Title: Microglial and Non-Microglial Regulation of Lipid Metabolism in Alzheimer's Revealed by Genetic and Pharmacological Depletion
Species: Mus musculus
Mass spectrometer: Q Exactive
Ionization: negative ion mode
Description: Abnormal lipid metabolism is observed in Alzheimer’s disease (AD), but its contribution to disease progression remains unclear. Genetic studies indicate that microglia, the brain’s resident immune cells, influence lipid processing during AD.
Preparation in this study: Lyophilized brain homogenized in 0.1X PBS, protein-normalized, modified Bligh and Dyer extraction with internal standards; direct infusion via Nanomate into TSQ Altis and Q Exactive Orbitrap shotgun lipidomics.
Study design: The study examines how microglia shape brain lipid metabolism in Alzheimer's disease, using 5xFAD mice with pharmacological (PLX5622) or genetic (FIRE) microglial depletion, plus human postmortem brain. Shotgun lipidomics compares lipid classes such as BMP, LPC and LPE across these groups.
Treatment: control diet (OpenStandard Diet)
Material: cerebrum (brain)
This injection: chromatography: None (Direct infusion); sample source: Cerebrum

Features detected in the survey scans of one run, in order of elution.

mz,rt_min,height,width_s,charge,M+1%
686.854,3.69,7.2e3,9,-,-
739.168,3.69,6.6e3,5,-,-
726.426,3.70,1.3e4,4,-,-
749.993,3.70,1.2e4,20,-,-
786.945,3.70,1.0e4,8,-,-
736.985,3.70,8.8e3,7,-,-
959.921,3.70,8.5e3,6,-,-
888.934,3.70,7.9e3,7,-,-
656.941,3.70,7.9e3,13,-,-
838.536,3.70,7.7e3,14,-,-
809.430,3.70,7.7e3,9,-,-
657.520,3.70,7.2e3,4,-,-
940.826,3.70,7.2e3,7,-,-
684.942,3.70,6.9e3,6,-,-
821.562,3.70,6.9e3,8,-,-
731.521,3.70,6.1e3,7,-,-
887.608,3.70,5.5e3,6,-,-
767.935,3.71,9.3e3,7,-,-
603.321,3.71,9.1e3,6,-,-
582.276,3.71,7.8e3,18,-,-
717.524,3.71,7.6e3,6,-,-
705.433,3.71,7.1e3,4,-,-
569.198,3.71,6.8e3,8,-,-
696.992,3.71,6.3e3,7,-,-
735.479,3.71,5.6e3,5,-,-
658.948,3.72,1.1e4,17,-,-
984.936,3.72,1.0e4,3,-,-
942.942,3.72,9.3e3,18,-,-
880.509,3.72,8.5e3,19,-,-
566.951,3.72,7.4e3,5,-,-
874.955,3.72,6.7e3,10,-,-
832.605,3.72,1.0e4,8,-,-
892.615,3.72,8.3e3,4,-,-
612.097,3.72,8.1e3,18,-,-
865.650,3.72,6.7e3,6,-,-
828.510,3.75,7.6e3,11,-,-
727.507,3.75,7.1e3,7,-,-
619.398,3.75,6.5e3,3,-,-
863.430,3.75,5.8e3,4,-,-
784.546,3.75,5.8e3,7,-,-
818.526,3.76,1.2e4,8,-,-
748.985,3.76,1.0e4,9,-,-
743.539,3.76,9.6e3,15,-,-
603.270,3.76,9.2e3,21,-,-
977.784,3.76,9.2e3,19,-,-
725.257,3.76,8.7e3,14,-,-
866.543,3.76,8.5e3,6,-,-
723.494,3.76,8.4e3,15,-,-
797.563,3.76,8.4e3,15,-,-
604.252,3.76,8.4e3,18,-,-
558.383,3.76,8.3e3,22,-,-
683.324,3.76,7.9e3,8,-,-
651.384,3.76,7.0e3,13,-,-
928.925,3.76,6.3e3,5,-,-
942.419,3.77,7.3e3,5,-,-
992.415,3.77,7.1e3,3,-,-
742.955,3.78,5.6e3,7,-,-
751.000,3.78,8.6e3,5,-,-
559.377,3.78,8.1e3,15,-,-
594.238,3.78,6.7e3,16,-,-
629.489,3.78,6.7e3,14,-,-
869.563,3.78,6.0e3,5,-,-
806.589,3.79,1.1e4,21,-,-
649.277,3.79,9.4e3,30,-,-
895.334,3.79,8.3e3,16,-,-
702.513,3.79,8.1e3,13,-,-
558.330,3.79,8.1e3,7,-,-
813.539,3.79,7.9e3,6,-,-
807.547,3.79,7.7e3,6,-,-
834.581,3.79,7.6e3,13,-,-
584.962,3.79,7.2e3,3,-,-
862.632,3.79,7.2e3,6,-,-
643.552,3.79,7.2e3,13,-,-
789.524,3.80,8.3e3,14,-,-
876.584,3.80,6.0e3,5,-,-
940.826,3.81,5.9e3,6,-,-
705.432,3.81,5.4e3,3,-,-
780.948,3.82,7.2e3,7,-,-
569.197,3.82,6.6e3,6,-,-
623.351,3.82,6.2e3,7,-,-
752.846,3.82,6.2e3,9,-,-
741.428,3.83,1.8e4,13,-,-
791.936,3.83,1.2e4,23,-,-
670.347,3.83,8.8e3,10,-,-
644.957,3.83,8.2e3,3,-,-
750.933,3.83,7.6e3,8,-,-
699.494,3.83,7.1e3,12,-,-
857.929,3.83,6.8e3,9,-,-
703.472,3.83,6.3e3,6,-,-
833.513,3.84,9.1e3,9,-,-
736.948,3.84,8.1e3,7,-,-
892.615,3.84,6.9e3,5,-,-
790.955,3.84,5.1e3,5,-,-
757.382,3.85,7.7e3,19,-,-
577.453,3.85,7.1e3,8,-,-
691.454,3.86,7.5e3,10,-,-
957.922,3.86,6.8e3,4,-,-
797.438,3.86,6.8e3,5,-,-
713.370,3.86,5.8e3,5,-,-
824.519,3.87,9.2e3,5,-,-
